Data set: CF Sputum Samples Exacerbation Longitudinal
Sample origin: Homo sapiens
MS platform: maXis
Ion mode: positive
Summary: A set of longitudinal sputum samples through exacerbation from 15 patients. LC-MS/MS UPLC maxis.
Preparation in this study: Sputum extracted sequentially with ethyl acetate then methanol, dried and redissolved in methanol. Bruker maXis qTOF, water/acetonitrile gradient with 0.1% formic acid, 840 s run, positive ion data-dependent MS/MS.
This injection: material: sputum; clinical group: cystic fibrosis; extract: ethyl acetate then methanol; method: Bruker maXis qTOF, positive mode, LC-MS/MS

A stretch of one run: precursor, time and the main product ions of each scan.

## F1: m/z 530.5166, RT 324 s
132.984   33%
157.132   45%
258.943   36%
305.097   43%
378.172   53%
378.838   40%
388.310   41%
398.379   33%
402.493   36%
418.891   36%
424.966   45%
429.800   33%
431.171   33%
437.197   100%
439.008   45%
439.200   30%
442.497   30%
448.808   42%
454.467   37%
454.840   32%
457.326   36%
465.882   43%
480.511   34%
498.430   37%
498.488   34%
504.335   34%
519.514   32%
523.254   30%

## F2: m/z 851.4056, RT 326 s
170.061   10%
220.080   12%
230.157   8%
300.125   9%
326.124   10%
331.222   11%
437.199   100%
438.203   50%
439.201   11%
462.264   10%
553.760   15%
579.798   10%
587.255   12%
590.273   10%
621.356   11%
644.043   8%
644.689   18%
673.282   17%
690.766   11%
694.826   10%
701.309   7%
712.713   11%
717.412   9%
723.679   11%
729.682   10%
789.049   8%
845.457   12%
848.086   8%

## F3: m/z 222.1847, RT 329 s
98.998   24%
101.951   42%
103.050   22%
116.933   31%
122.947   26%
126.943   35%
126.972   24%
133.014   19%
134.943   55%
135.943   24%
140.965   56%
152.954   24%
156.937   30%
158.974   52%
159.009   30%
160.977   26%
164.925   22%
168.961   26%
169.947   18%
170.962   34%
174.983   22%
176.981   100%
177.986   25%
182.929   27%
183.043   20%
187.913   21%
201.079   18%
212.917   21%

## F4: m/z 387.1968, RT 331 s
101.059   12%
161.136   8%
164.034   8%
170.942   8%
175.017   100%
176.017   8%
176.905   9%
193.026   11%
199.004   8%
227.049   24%
231.078   9%
232.922   9%
249.101   8%
251.907   8%
260.922   8%
261.878   8%
262.916   9%
273.930   8%
275.072   21%
277.876   8%
295.886   9%
299.903   14%
303.077   8%
321.893   8%
329.887   11%
330.885   9%
331.133   43%
344.870   10%

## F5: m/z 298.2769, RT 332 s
96.081   53%
105.066   42%
107.087   42%
109.088   49%
135.078   47%
137.124   41%
140.918   41%
141.053   45%
157.916   47%
158.931   50%
173.932   47%
183.922   50%
186.927   43%
193.061   43%
211.072   47%
218.200   48%
218.942   47%
220.975   48%
230.930   100%
232.932   48%
237.234   43%
241.932   58%
251.904   47%
253.936   43%
262.249   55%
262.923   46%
266.949   48%
280.271   88%

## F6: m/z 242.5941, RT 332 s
97.992   50%
101.954   42%
118.916   59%
123.119   59%
140.027   46%
144.140   46%
146.944   52%
147.116   100%
152.961   62%
153.918   62%
180.112   50%
181.989   44%
185.016   59%
185.906   51%
194.912   47%
194.943   48%
199.994   55%
200.952   43%
201.000   49%
203.914   50%
212.920   52%
214.941   56%
218.003   47%
218.921   56%
225.962   69%
230.940   60%
236.992   49%
240.939   46%

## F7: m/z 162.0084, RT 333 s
97.957   93%
97.994   35%
106.964   87%
107.969   50%
120.960   25%
122.024   20%
122.956   32%
128.048   38%
133.978   46%
134.945   40%
135.109   100%
136.949   35%
140.033   39%
142.979   39%
143.007   44%
148.073   51%
156.947   38%

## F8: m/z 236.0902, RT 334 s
98.980   46%
102.959   64%
122.110   38%
125.000   49%
128.926   37%
131.009   47%
134.104   46%
135.084   41%
136.940   51%
143.015   41%
165.091   44%
167.921   49%
168.923   41%
173.934   43%
174.930   51%
175.044   35%
182.940   40%
184.965   39%
188.924   38%
189.047   50%
191.149   42%
191.940   100%
200.949   85%
208.070   41%
210.950   43%
212.960   81%
214.020   35%
220.899   41%

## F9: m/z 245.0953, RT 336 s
96.023   11%
98.975   13%
101.948   11%
107.086   38%
110.974   11%
111.019   11%
119.086   26%
121.033   11%
124.037   11%
130.044   12%
131.045   12%
135.081   100%
136.088   20%
140.987   17%
146.121   11%
154.046   12%
158.999   30%
167.004   11%
169.049   14%
171.942   11%
172.143   12%
173.013   23%
178.059   13%
181.069   15%
191.037   12%
209.053   13%
231.935   12%
239.936   11%

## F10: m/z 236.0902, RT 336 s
96.996   27%
98.976   48%
99.988   24%
105.071   26%
107.085   66%
107.104   26%
110.978   78%
111.047   24%
119.089   25%
122.020   28%
123.039   42%
124.995   39%
135.083   100%
140.987   37%
142.050   26%
148.049   25%
160.917   29%
169.052   25%
173.926   27%
174.954   25%
177.005   25%
182.938   28%
187.952   28%
191.951   26%
192.972   26%
197.038   26%
200.948   55%
218.937   25%

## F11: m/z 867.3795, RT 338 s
135.081   10%
158.963   10%
195.151   12%
357.189   8%
387.169   13%
399.412   10%
437.203   17%
438.193   7%
449.335   8%
453.173   100%
454.173   33%
455.170   16%
456.172   9%
469.101   7%
557.804   9%
582.749   14%
591.289   8%
603.586   9%
605.558   12%
641.716   7%
643.689   7%
656.721   11%
687.376   7%
700.682   6%
713.372   7%
726.728   6%
806.678   7%
833.009   7%

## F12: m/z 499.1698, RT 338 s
124.991   26%
137.014   13%
140.076   18%
185.012   13%
209.053   17%
231.017   15%
248.065   14%
251.074   16%
252.062   24%
259.064   14%
260.071   13%
273.150   13%
277.070   24%
293.075   40%
303.122   13%
304.086   18%
313.113   13%
319.085   15%
362.884   15%
368.853   14%
379.141   14%
406.114   14%
406.852   13%
425.347   17%
435.147   13%
437.200   100%
438.205   41%
471.176   22%

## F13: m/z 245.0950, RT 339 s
96.024   32%
107.083   100%
110.975   58%
119.088   32%
123.973   30%
133.044   53%
133.062   27%
135.081   27%
158.034   35%
160.047   35%
163.991   28%
171.108   38%
172.068   30%
182.930   36%
192.939   35%
194.904   31%
199.927   34%
200.932   32%
209.937   28%
212.916   34%
213.920   28%
221.929   35%
224.943   27%
230.933   31%
231.954   28%
237.933   29%
240.942   31%
243.287   29%

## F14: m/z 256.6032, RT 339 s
96.095   43%
107.086   77%
109.026   33%
125.057   43%
127.086   43%
133.067   34%
134.949   41%
135.082   100%
141.046   42%
170.058   34%
172.063   40%
176.940   34%
182.938   44%
186.930   43%
196.943   33%
197.108   36%
198.920   42%
200.955   39%
212.924   36%
213.935   39%
216.942   38%
225.026   33%
231.933   44%
234.944   60%
236.948   43%
238.929   34%
241.948   46%
247.896   42%

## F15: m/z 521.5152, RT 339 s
107.967   54%
343.058   82%
343.124   53%
365.151   52%
373.912   56%
378.881   67%
407.845   57%
413.956   51%
425.996   55%
426.851   68%
429.330   56%
436.863   58%
439.884   61%
442.836   52%
444.417   54%
447.110   59%
453.175   66%
454.827   61%
458.822   60%
462.765   53%
473.811   65%
480.481   100%
481.842   54%
489.491   51%
498.500   85%
499.488   52%
507.504   93%
508.020   55%

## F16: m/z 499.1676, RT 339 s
98.975   31%
124.993   67%
140.989   29%
143.004   28%
203.025   35%
231.014   47%
232.103   27%
233.053   47%
235.166   32%
249.053   29%
251.067   43%
252.067   28%
265.072   35%
275.060   42%
277.078   84%
283.092   34%
293.082   39%
303.127   28%
319.084   47%
337.111   39%
355.874   33%
361.887   29%
362.823   30%
365.095   67%
408.838   29%
437.201   100%
438.206   74%
453.146   42%

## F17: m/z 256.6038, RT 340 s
110.977   32%
110.982   28%
124.995   28%
131.024   32%
132.040   30%
135.082   80%
147.038   31%
156.049   29%
158.016   36%
158.999   33%
169.054   28%
178.053   32%
180.919   51%
181.069   35%
194.915   34%
194.954   51%
198.921   48%
210.950   30%
211.954   31%
216.937   28%
225.022   35%
230.934   36%
232.925   29%
234.944   100%
236.942   32%
240.936   58%
250.925   34%
252.943   32%

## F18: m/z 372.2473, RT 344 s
105.066   23%
140.142   22%
193.124   32%
212.137   23%
232.930   26%
258.901   21%
272.936   22%
275.867   25%
281.852   24%
284.864   24%
290.902   23%
292.908   28%
308.912   22%
310.930   22%
314.869   27%
320.221   25%
321.393   23%
328.879   28%
329.218   22%
330.400   26%
330.856   24%
335.164   22%
335.860   22%
349.078   28%
354.891   39%
355.867   21%
356.215   23%
372.247   100%

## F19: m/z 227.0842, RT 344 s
98.976   43%
99.967   50%
99.982   45%
101.950   40%
107.086   100%
114.028   44%
114.956   40%
125.039   51%
133.023   51%
136.993   40%
138.969   36%
143.996   70%
146.053   44%
146.913   39%
154.929   44%
156.967   37%
157.921   53%
163.937   47%
165.923   51%
168.066   50%
182.938   54%
188.039   37%
191.926   45%
191.945   39%
194.965   40%
200.942   52%
202.968   51%
203.948   63%

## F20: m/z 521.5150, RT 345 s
150.984   53%
170.981   45%
233.077   44%
267.102   48%
277.098   40%
319.085   45%
348.999   46%
372.435   47%
375.804   39%
389.813   48%
389.841   41%
395.488   100%
424.367   48%
424.998   43%
427.846   57%
432.854   70%
433.994   50%
438.308   45%
439.814   48%
442.497   58%
451.491   62%
451.516   40%
452.011   52%
455.502   40%
462.165   40%
491.232   51%
498.493   50%
507.511   73%

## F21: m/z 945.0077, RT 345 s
158.961   44%
199.189   100%
215.136   69%
216.139   72%
249.154   38%
283.150   56%
302.135   51%
355.142   72%
391.241   62%
428.213   68%
468.786   66%
512.281   55%
551.229   58%
602.008   25%
613.326   76%
632.759   72%
671.321   42%
739.337   55%
800.556   25%
805.339   69%
809.574   51%
817.157   56%
855.626   65%
872.556   85%
898.239   87%
901.672   58%
945.003   39%

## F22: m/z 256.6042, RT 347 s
105.068   52%
107.086   100%
108.089   45%
110.974   47%
120.025   28%
124.035   27%
126.034   29%
135.081   78%
136.084   73%
140.984   31%
142.965   31%
146.056   35%
155.004   47%
155.977   31%
156.048   34%
160.054   31%
161.055   33%
169.052   35%
172.063   27%
176.941   28%
178.058   33%
178.933   28%
201.943   28%
217.927   31%
220.940   34%
222.932   29%
223.923   28%
252.954   34%

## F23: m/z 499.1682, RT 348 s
98.972   41%
110.978   37%
124.993   51%
158.966   31%
166.999   42%
185.011   84%
203.025   61%
231.022   90%
233.048   31%
247.065   43%
249.024   41%
251.062   94%
263.063   34%
270.073   41%
282.980   31%
293.072   38%
307.095   38%
319.091   100%
337.098   84%
355.107   75%
357.118   31%
365.094   69%
366.090   38%
385.370   39%
437.199   61%
453.168   58%
471.172   59%
472.176   43%

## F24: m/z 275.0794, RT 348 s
107.085   58%
110.975   51%
111.022   22%
112.132   24%
124.992   41%
127.037   21%
135.080   100%
136.085   39%
140.987   29%
144.042   21%
155.000   30%
156.045   23%
160.047   43%
169.053   65%
170.017   20%
170.066   24%
179.008   20%
184.941   22%
185.008   37%
191.041   21%
194.943   29%
198.958   29%
209.001   21%
225.032   27%
231.942   22%
232.923   21%
234.956   22%
251.068   22%

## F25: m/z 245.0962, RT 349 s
91.057   15%
98.977   23%
105.030   17%
105.068   25%
107.085   77%
110.976   23%
112.994   15%
114.038   15%
120.030   14%
124.830   15%
124.992   15%
135.081   100%
136.994   17%
140.986   52%
142.048   16%
143.038   20%
145.042   16%
147.041   21%
148.049   16%
155.001   24%
156.047   40%
158.995   26%
169.053   15%
172.069   28%
178.066   19%
230.928   17%
232.943   15%
239.939   15%

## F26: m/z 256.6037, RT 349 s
98.976   32%
107.086   100%
108.093   30%
120.030   29%
124.033   57%
124.995   30%
132.033   27%
135.083   70%
136.086   29%
137.999   29%
140.986   35%
141.044   32%
142.019   27%
146.051   28%
156.046   31%
158.996   38%
161.020   29%
161.058   30%
167.035   28%
178.063   34%
191.945   28%
196.926   30%
200.954   27%
201.067   30%
221.929   29%
224.057   31%
230.946   31%
234.941   31%

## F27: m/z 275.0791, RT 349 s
98.978   37%
105.073   35%
107.088   68%
110.977   34%
123.044   36%
128.994   35%
134.030   62%
134.942   69%
135.082   100%
136.089   31%
140.050   35%
140.987   45%
147.040   65%
156.044   35%
160.049   32%
169.050   74%
169.970   33%
176.915   32%
177.008   69%
178.058   33%
180.948   46%
191.043   50%
198.928   33%
202.957   33%
216.947   32%
230.934   37%
234.956   98%
249.023   32%

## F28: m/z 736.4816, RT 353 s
119.085   23%
184.073   86%
197.130   19%
205.083   14%
210.038   21%
298.129   18%
305.921   14%
319.128   15%
322.276   44%
323.278   21%
349.167   14%
371.196   21%
406.672   22%
414.216   15%
437.199   100%
438.207   37%
438.239   21%
459.043   18%
504.854   18%
528.425   20%
534.955   14%
543.481   15%
553.048   19%
557.842   22%
585.404   18%
628.725   18%
695.440   17%
700.735   15%

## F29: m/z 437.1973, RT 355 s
147.116   9%
151.069   10%
166.036   10%
172.959   10%
188.140   7%
212.947   9%
219.021   8%
238.941   8%
258.952   8%
259.123   7%
263.165   10%
269.926   8%
280.931   9%
297.875   10%
303.124   16%
304.129   15%
304.339   11%
313.208   7%
317.147   10%
322.917   11%
342.781   8%
347.881   8%
383.076   8%
385.847   9%
390.851   9%
400.248   9%
409.152   7%
437.196   100%

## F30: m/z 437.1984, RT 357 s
119.083   6%
129.018   6%
132.026   6%
139.039   6%
144.023   6%
166.045   14%
169.046   6%
229.979   6%
245.137   7%
258.024   7%
259.094   7%
269.104   6%
279.153   6%
281.095   6%
282.856   7%
283.928   6%
294.870   6%
299.911   6%
303.124   35%
304.122   14%
350.917   6%
353.180   7%
368.887   6%
369.373   7%
373.136   6%
375.858   6%
382.656   6%
437.197   100%
